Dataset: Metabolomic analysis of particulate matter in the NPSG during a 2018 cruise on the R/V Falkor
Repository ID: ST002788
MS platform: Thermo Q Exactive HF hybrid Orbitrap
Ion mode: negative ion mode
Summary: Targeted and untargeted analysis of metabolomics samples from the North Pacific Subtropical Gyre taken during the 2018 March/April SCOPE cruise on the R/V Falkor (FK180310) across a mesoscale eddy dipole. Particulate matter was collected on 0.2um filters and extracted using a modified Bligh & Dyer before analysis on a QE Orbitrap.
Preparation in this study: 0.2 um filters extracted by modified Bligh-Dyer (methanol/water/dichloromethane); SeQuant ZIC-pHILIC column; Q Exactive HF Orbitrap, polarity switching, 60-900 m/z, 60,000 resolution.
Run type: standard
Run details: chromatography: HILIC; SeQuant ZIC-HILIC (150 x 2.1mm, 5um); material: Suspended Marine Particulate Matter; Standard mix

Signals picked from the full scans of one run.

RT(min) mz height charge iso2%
4.09 107.035 2.6e6 - -
4.09 109.040 1.7e6 - -
4.09 145.051 1.3e6 - -
4.09 132.056 1.3e6 - -
4.09 65.013 8.9e5 - -
4.09 82.040 8.5e5 - -
4.09 92.024 8.2e5 - -
4.09 131.035 6.5e5 - -
4.09 68.013 5.9e5 - -
4.09 134.035 5.8e5 - -
4.09 123.055 5.7e5 - -
4.09 136.051 5.6e5 - -
4.09 130.040 5.3e5 - -
4.09 148.051 5.2e5 - -
4.09 133.051 5.1e5 - -
4.10 114.935 1.0e6 - -
4.18 60.870 5.9e5 - -
4.18 60.967 5.4e5 - -
4.21 60.983 9.8e5 - -
4.22 134.046 8.0e6 - -
4.22 120.056 5.7e5 - -
4.22 130.040 5.5e5 - -
4.24 114.935 1.1e6 - -
4.29 61.001 6.2e5 - -
4.44 60.967 5.7e5 - -
4.50 60.869 5.5e5 - -
4.55 60.983 9.5e5 - -
4.56 114.935 1.2e6 - -
4.56 145.051 5.8e5 - -
4.56 60.869 5.3e5 - -
4.61 130.050 4.0e6 - -
4.70 61.002 5.7e5 - -
4.73 61.987 1.8e6 - -
4.73 114.935 1.0e6 - -
4.79 60.983 9.5e5 - -
4.81 106.040 6.8e6 1 -
4.81 107.035 1.8e6 - -
4.81 132.056 1.2e6 - -
4.81 145.051 6.5e5 - -
4.81 120.056 6.0e5 - -
4.81 121.051 5.9e5 - -
4.81 105.045 5.8e5 - -
4.81 130.040 5.6e5 - -
4.82 83.024 2.4e6 - -
4.82 109.040 1.3e6 - -
4.82 91.029 9.7e5 - -
4.82 82.040 7.1e5 - -
4.82 92.024 5.9e5 - -
4.82 68.013 5.8e5 - -
4.88 60.966 5.7e5 - -
4.90 60.983 9.5e5 - -
4.91 61.017 5.3e5 - -
4.98 60.983 9.6e5 - -
5.01 61.987 2.3e6 - -
5.01 126.904 2.0e6 - -
5.05 114.935 1.0e6 - -
5.07 61.987 3.6e6 - -
5.07 122.966 5.3e5 - -
5.11 126.904 3.7e6 - -
5.13 132.056 8.5e5 - -
5.20 126.904 2.6e6 - -
5.22 106.040 4.8e6 - -
5.22 83.024 1.9e6 - -
5.22 109.040 1.1e6 - -
5.22 91.029 8.6e5 - -
5.22 60.870 5.9e5 - -
5.22 82.040 5.9e5 - -
5.25 114.935 1.0e6 - -
5.33 164.071 1.9e6 1 -
5.34 145.051 6.0e5 - -
5.36 116.933 5.2e5 - -
5.37 60.983 1.1e6 - -
5.43 120.056 5.3e5 - -
5.48 114.935 1.1e6 - -
5.51 106.040 5.2e6 - -
5.51 145.051 6.6e5 - -
5.54 61.001 1.0e6 - -
5.58 114.935 9.7e5 - -
5.58 60.983 8.4e5 - -
5.58 60.967 5.9e5 - -
5.58 61.017 5.3e5 - -
5.60 61.001 6.0e5 - -
5.68 60.008 1.4e6 - -
5.71 60.983 8.9e5 - -
5.77 114.935 1.0e6 - -
5.77 60.870 5.6e5 - -
5.83 145.051 7.2e5 - -
5.83 82.040 6.3e5 - -
5.89 62.996 6.4e6 - -
5.89 61.987 1.6e6 - -
6.03 106.040 5.8e6 - -
6.03 107.035 1.7e6 - -
6.03 132.056 1.1e6 - -
6.03 120.056 5.8e5 - -
6.03 105.045 5.8e5 - -
6.07 60.967 5.4e5 - -
6.09 166.054 6.9e5 - -
6.13 61.002 6.4e5 - -
6.15 83.024 2.3e6 - -
6.15 148.051 5.4e5 - -
